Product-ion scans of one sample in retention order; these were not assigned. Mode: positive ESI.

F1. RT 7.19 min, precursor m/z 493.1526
peak	Peak m/z	I
1	299.073	999
2	195.087	308
3	255.063	114
4	281.063	94
5	280.989	78
6	281.010	74
7	280.017	52
8	447.108	51
9	411.841	51
10	280.934	45
11	298.973	44
12	129.065	43
13	237.051	43
14	443.002	43
15	256.071	42
16	253.009	40
17	267.053	39
18	286.884	38
19	300.079	36
20	403.945	34
21	205.906	34
22	298.075	33
23	413.025	32
24	269.008	28
25	84.960	27
26	301.065	26
27	239.013	26
28	210.851	24
29	318.092	23
30	428.866	21
31	263.062	19
32	267.019	18
33	124.073	17
34	217.063	17
35	274.993	16
36	191.039	16

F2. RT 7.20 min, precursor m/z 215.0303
peak	Peak m/z	I
1	55.042	999
2	151.007	665
3	140.916	656
4	121.025	569
5	136.930	513
6	178.970	276
7	84.958	218
8	199.096	195
9	119.979	192
10	186.944	180
11	196.979	115
12	136.950	100
13	215.030	88
14	55.064	81
15	55.077	23

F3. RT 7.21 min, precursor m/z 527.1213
peak	Peak m/z	I
1	333.041	999
2	315.036	194
3	195.089	129
4	333.013	122
5	314.041	91
6	159.079	89
7	297.022	76
8	204.882	64
9	286.871	63
10	480.942	53
11	411.064	49
12	208.152	43
13	371.066	41
14	365.111	41
15	185.163	37
16	263.064	37
17	333.292	36
18	455.199	34
19	227.031	34
20	318.165	33
21	300.879	32
22	128.106	30
23	499.290	30
24	508.417	28
25	365.072	27
26	269.010	26
27	334.265	26
28	373.795	25
29	334.410	25
30	333.345	24
31	495.593	21
32	315.661	19
33	392.448	19
34	296.889	18
35	466.008	18
36	452.905	17

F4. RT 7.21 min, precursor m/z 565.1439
peak	Peak m/z	I
1	371.066	999
2	195.088	299
3	176.985	261
4	269.009	187
5	279.041	165
6	177.990	106
7	204.085	105
8	372.064	89
9	95.085	88
10	307.066	83
11	352.973	68
12	350.836	66
13	127.075	64
14	280.042	63
15	274.023	59
16	334.979	53
17	472.845	47
18	295.118	47
19	469.524	47
20	194.078	46
21	375.002	44
22	280.020	43
23	368.254	43
24	372.958	42
25	237.060	41
26	321.124	38
27	271.001	34
28	427.980	34
29	402.142	32
30	306.938	31
31	501.078	31
32	339.005	28
33	354.198	28
34	468.923	28
35	475.099	28
36	176.963	28

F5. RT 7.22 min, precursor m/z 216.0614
peak	Peak m/z	I
1	216.062	999
2	187.084	21
3	170.114	17
4	58.013	8

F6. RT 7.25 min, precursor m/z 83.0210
peak	Peak m/z	I
1	83.020	999
2	74.929	24

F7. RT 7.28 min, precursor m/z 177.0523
peak	Peak m/z	I
1	177.051	999
2	130.964	254
3	144.980	189
4	84.960	142
5	154.055	70
6	144.923	64
7	148.977	34
8	100.033	15
9	146.922	8
10	131.008	8
11	109.900	5

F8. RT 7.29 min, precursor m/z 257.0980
peak	Peak m/z	I
1	257.099	999
2	211.030	257
3	160.935	242
4	171.914	201
5	207.020	183
6	192.963	178
7	88.977	172
8	193.032	161
9	163.122	156
10	129.036	146
11	87.098	146
12	220.916	144
13	206.889	130
14	206.966	120
15	202.914	118
16	121.065	114
17	206.930	110
18	240.154	107
19	220.939	106
20	188.942	105
21	224.915	102
22	184.832	97
23	242.056	96
24	129.065	90
25	209.024	77
26	229.130	70
27	120.078	66
28	118.087	65
29	201.990	64
30	238.928	60
31	239.051	59
32	84.959	51
33	121.025	48
34	239.154	46
35	194.906	44
36	238.868	41

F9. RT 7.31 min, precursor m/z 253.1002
peak	Peak m/z	I
1	172.932	999
2	253.098	381
3	84.959	362
4	176.963	361
5	207.003	355
6	124.988	330
7	214.971	317
8	207.065	314
9	220.971	311
10	150.054	290
11	241.128	278
12	180.139	251
13	190.931	242
14	216.939	170
15	222.984	170
16	205.058	156
17	174.878	151
18	211.089	147
19	177.897	144
20	192.942	117
21	69.067	78
22	243.271	78
23	188.918	76
24	138.075	76
25	176.983	73
26	99.039	72
27	241.155	69
28	172.999	64
29	234.978	38
30	174.952	35

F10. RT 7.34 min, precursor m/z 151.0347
peak	Peak m/z	I
1	103.013	999
2	133.024	583
3	119.007	440
4	88.999	319
5	102.945	220
6	79.051	210
7	86.954	177
8	84.957	141
9	106.980	133
10	90.977	131
11	134.942	129
12	88.975	121
13	90.901	120
14	137.017	120
15	58.958	113
16	125.057	97
17	118.919	79
18	118.964	74
19	105.001	69
20	102.970	47
21	106.065	29
22	60.987	29
23	85.056	24
24	134.963	20
25	103.050	19
26	119.949	16

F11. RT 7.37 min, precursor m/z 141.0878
peak	Peak m/z	I
1	76.928	999
2	79.012	465
3	90.979	359
4	59.005	267
5	78.984	253
6	92.994	238
7	109.023	234
8	57.068	233
9	67.053	230
10	118.921	177
11	76.997	166
12	95.087	162
13	108.046	157
14	105.041	147
15	103.054	146
16	122.941	141
17	122.990	141
18	84.957	136
19	109.064	134
20	82.982	133
21	112.952	117
22	94.959	114
23	95.048	89
24	58.960	85
25	78.964	77
26	108.954	71
27	115.052	70
28	62.926	53
29	80.995	48
30	90.128	42
31	100.971	41
32	76.954	25
33	82.884	23
34	70.938	14
35	123.141	14

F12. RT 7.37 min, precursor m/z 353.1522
peak	Peak m/z	I
1	353.157	999
2	335.043	96
3	320.893	39
4	302.996	38
5	307.133	37
6	335.085	35
7	302.944	35
8	327.891	35
9	344.056	35
10	295.010	33
11	320.859	31
12	276.956	26
13	327.821	26
14	334.820	26
15	321.080	23
16	321.887	21
17	248.946	20
18	334.907	19
19	320.924	18
20	321.854	18
21	289.049	16
22	217.068	16
23	317.795	15
24	288.937	15
25	106.919	14
26	336.180	13
27	65.030	11
28	335.931	9
29	322.008	8
30	334.981	8
31	343.715	8
32	287.692	7

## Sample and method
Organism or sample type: Mus musculus
Acquired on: 6545 Q-TOF LC/MS
Latitude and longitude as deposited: 40.00 N, 83.02 W
Health: ARDS
Extract: chloroform-methanol-water (1:3:1)
Treatment: ARDS, engineered EVs (IL10)
Material: bronchoalveolar lavage fluid
Dataset: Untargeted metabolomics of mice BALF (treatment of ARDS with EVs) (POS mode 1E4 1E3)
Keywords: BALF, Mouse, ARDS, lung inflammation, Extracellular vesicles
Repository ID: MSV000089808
